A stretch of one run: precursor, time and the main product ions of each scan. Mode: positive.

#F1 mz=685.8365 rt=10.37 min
(70.0643;51),
(120.0803;103),
(136.0754;132),
(685.8353;1000)

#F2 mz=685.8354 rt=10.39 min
(70.0653;36),
(115.0865;107),
(136.0754;139),
(256.1436;31),
(685.8360;1000)

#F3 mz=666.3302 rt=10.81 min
(70.0648;51),
(86.0967;49),
(120.0810;141),
(136.0753;128),
(666.3309;1000)

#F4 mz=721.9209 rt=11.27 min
(130.0643;130),
(159.0913;1000),
(199.1445;150),
(231.1123;389),
(248.1392;576),
(272.1750;137),
(300.1703;242),
(399.2385;53),
(486.2490;66),
(547.3011;52),
(691.3945;208)

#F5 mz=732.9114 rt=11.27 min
(72.0796;369),
(130.0644;141),
(159.0916;1000),
(171.1485;908),
(199.1437;941),
(231.1139;349),
(272.1743;119),
(298.2143;141)

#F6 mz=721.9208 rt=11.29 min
(86.0960;96),
(130.0651;122),
(132.0808;80),
(159.0915;1000),
(171.1492;74),
(187.0867;66),
(199.1442;134),
(231.1131;443),
(248.1394;589),
(272.1756;139),
(286.1552;56),
(298.2127;55),
(300.1710;289),
(361.2239;70),
(399.2390;65),
(413.2542;46),
(486.2506;71),
(547.3026;71),
(660.3865;46),
(691.3950;202),
(721.9204;446)

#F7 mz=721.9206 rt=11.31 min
(86.0961;90),
(130.0650;125),
(132.0806;81),
(159.0915;1000),
(171.1490;74),
(187.0862;71),
(199.1441;142),
(231.1125;401),
(248.1392;583),
(272.1758;151),
(286.1543;53),
(298.2126;56),
(300.1708;264),
(361.2241;68),
(399.2389;62),
(413.2555;50),
(486.2505;54),
(547.3023;59),
(691.3939;199),
(721.9203;459)

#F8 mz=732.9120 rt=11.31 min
(72.0801;102),
(130.0647;64),
(159.0908;330),
(171.1489;309),
(199.1441;418),
(231.1130;135),
(248.1395;97),
(272.1742;44),
(298.2113;49),
(732.9103;1000)

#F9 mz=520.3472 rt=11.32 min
(84.0439;85),
(126.0547;313),
(138.0547;576),
(144.0653;162),
(168.0654;165),
(186.0757;193),
(204.0863;1000)

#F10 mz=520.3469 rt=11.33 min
(84.0436;124),
(98.0592;54),
(126.0545;470),
(138.0544;834),
(144.0654;252),
(168.0654;206),
(186.0756;230),
(204.0862;1000)

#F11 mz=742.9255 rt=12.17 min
(72.0801;325),
(130.0636;53),
(159.0914;482),
(231.1122;190),
(241.1543;1000),
(248.1388;362),
(272.1754;176),
(300.1707;358),
(340.2228;816),
(413.2529;73),
(486.2495;97),
(526.3029;179),
(639.3867;84),
(712.9009;104),
(742.9235;232)

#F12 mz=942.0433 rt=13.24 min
(86.0962;40),
(159.0912;297),
(231.1122;208),
(248.1393;519),
(256.1288;790),
(300.1697;165),
(369.2132;809),
(440.2505;827),
(539.3190;357),
(638.3861;157),
(737.4563;93),
(911.5167;184),
(942.0415;1000)

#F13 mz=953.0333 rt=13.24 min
(86.0967;50),
(159.0914;424),
(248.1398;254),
(256.1284;262),
(300.1693;69),
(369.2139;249),
(440.2495;246),
(922.5066;121),
(953.0320;1000)

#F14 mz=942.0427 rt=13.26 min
(159.0913;244),
(231.1125;168),
(248.1391;441),
(256.1296;623),
(300.1709;159),
(369.2128;708),
(440.2502;771),
(539.3185;371),
(638.3862;153),
(737.4537;85),
(911.5175;219),
(942.0430;1000)

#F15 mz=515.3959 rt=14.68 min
(85.1007;69),
(112.0278;360),
(131.0010;152),
(223.0485;268),
(231.1432;485),
(240.1482;47),
(295.1946;190),
(313.2047;152),
(331.2172;100),
(350.2575;1000),
(387.2427;220),
(515.3968;369)

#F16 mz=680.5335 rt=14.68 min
(231.1426;88),
(350.2581;559),
(353.2662;1000),
(515.3957;243)

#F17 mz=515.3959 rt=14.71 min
(85.1008;58),
(112.0278;304),
(131.0011;162),
(223.0486;279),
(231.1429;499),
(240.1487;50),
(295.1940;225),
(313.2052;159),
(331.2151;93),
(350.2579;1000),
(387.2422;193),
(515.3956;366)

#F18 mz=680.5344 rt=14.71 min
(231.1428;88),
(350.2579;571),
(350.7596;237),
(353.2660;1000),
(354.2695;145),
(515.3962;229)

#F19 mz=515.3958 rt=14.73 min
(85.1006;59),
(112.0279;299),
(131.0013;143),
(223.0489;263),
(231.1430;447),
(295.1949;187),
(313.2059;167),
(331.2158;84),
(350.2578;1000),
(387.2415;193),
(515.3963;329)

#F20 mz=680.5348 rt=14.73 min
(231.1429;91),
(350.2580;557),
(353.2661;1000),
(354.2694;143),
(515.3959;223)

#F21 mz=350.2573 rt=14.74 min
(95.0851;112),
(112.0278;288),
(131.0014;837),
(295.1944;530),
(313.2065;407),
(350.2575;1000)

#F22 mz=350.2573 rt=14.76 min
(95.0856;156),
(112.0276;429),
(131.0018;1000),
(295.1948;540),
(313.2054;528),
(350.2577;863)

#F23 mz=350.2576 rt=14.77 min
(112.0281;447),
(131.0014;955),
(223.0488;224),
(313.2057;555),
(350.2579;1000)

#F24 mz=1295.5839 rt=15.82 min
(637.3053;107),
(659.2878;1000),
(660.2908;347),
(974.9371;49),
(977.9376;109),
(1293.0833;154),
(1295.5847;380)

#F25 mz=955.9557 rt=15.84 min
(581.2432;314),
(637.3055;1000)

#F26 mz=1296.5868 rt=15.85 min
(637.3058;72),
(659.2872;1000),
(660.2902;358),
(661.2928;71),
(977.9373;153),
(1293.5864;63),
(1294.0981;50),
(1294.5911;41),
(1296.5872;313)

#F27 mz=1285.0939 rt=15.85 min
(581.2451;106),
(637.3051;1000),
(659.2870;648),
(966.9467;96),
(1273.5996;395),
(1285.0902;225)

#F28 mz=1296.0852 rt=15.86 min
(637.3065;51),
(659.2883;1000),
(660.2914;361),
(661.2940;71),
(977.9382;116)

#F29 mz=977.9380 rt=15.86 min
(637.3060;73),
(659.2869;1000),
(660.2909;368),
(977.9367;503)

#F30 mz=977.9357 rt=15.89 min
(637.3073;69),
(659.2870;1000),
(660.2908;367),
(977.9371;576)

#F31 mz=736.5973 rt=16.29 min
(378.2890;357),
(381.2967;1000),
(557.4416;139)

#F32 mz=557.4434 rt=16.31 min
(71.0848;42),
(95.0847;70),
(112.0276;369),
(131.0011;162),
(223.0480;272),
(245.1582;798),
(254.1638;107),
(323.2254;235),
(341.2354;208),
(378.2881;1000),
(415.2725;243),
(557.4405;722)

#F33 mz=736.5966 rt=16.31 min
(245.1579;44),
(378.2885;344),
(381.2963;1000),
(557.4406;142)

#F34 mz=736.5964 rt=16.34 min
(245.1584;44),
(378.2893;378),
(381.2970;1000),
(557.4412;162)

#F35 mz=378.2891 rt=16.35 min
(71.0851;167),
(95.0857;250),
(131.0013;1000),
(223.0502;229),
(323.2262;580),
(341.2357;570),
(359.2484;377),
(378.2884;962)

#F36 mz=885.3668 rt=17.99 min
(119.0852;1000),
(495.1333;58),
(649.2155;79),
(689.2437;104),
(767.2908;56),
(807.3197;67),
(885.3668;954)

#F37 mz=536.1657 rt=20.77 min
(73.0465;324),
(147.0656;555),
(149.0450;464),
(207.0324;80),
(221.0845;139),
(225.0428;99),
(239.0953;58),
(265.0197;55),
(281.0514;1000),
(299.0620;792),
(326.9667;149),
(341.0181;82),
(344.9776;125),
(415.0370;98),
(503.1071;264),
(519.1388;150),
(536.1652;128)

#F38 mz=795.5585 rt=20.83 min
(99.0805;256),
(117.0906;421),
(157.1214;99),
(175.1329;290),
(233.1738;269),
(291.2162;71),
(389.2510;101),
(793.0717;179),
(795.5575;1000)

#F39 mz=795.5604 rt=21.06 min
(99.0801;185),
(117.0907;442),
(157.1218;127),
(175.1322;266),
(233.1740;165),
(291.2175;91),
(380.2469;57),
(409.2701;87),
(795.5585;1000)

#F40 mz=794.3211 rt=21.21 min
(81.0306;275),
(99.0800;479),
(108.0856;497),
(117.0906;1000),
(157.1221;152),
(175.1330;572),
(186.1237;352),
(215.1473;209),
(233.1757;386),
(380.2436;164),
(467.3112;147),
(525.3510;148),
(789.0677;172),
(791.7997;356)

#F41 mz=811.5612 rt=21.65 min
(81.0304;159),
(99.0801;348),
(117.0909;938),
(157.1235;221),
(175.1327;621),
(233.1757;427),
(273.1879;131),
(409.2657;215),
(809.0800;1000)

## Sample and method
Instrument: impact II
Preparation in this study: Cultures extracted by ethyl acetate liquid-liquid or C18 SPE; dried extracts in 80% MeOH; Kinetex C18 UHPLC, water/MeCN with formic acid, Bruker Impact II Qq-TOF, positive ESI, data-dependent MS/MS.
Dose: 30 uM
Extract: ethyl acetate liquid-liquid
Medium: SCFM2
Time: 24 h
Run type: medium control
Study: Burkholderia trimethoprim SCFM2vsLB
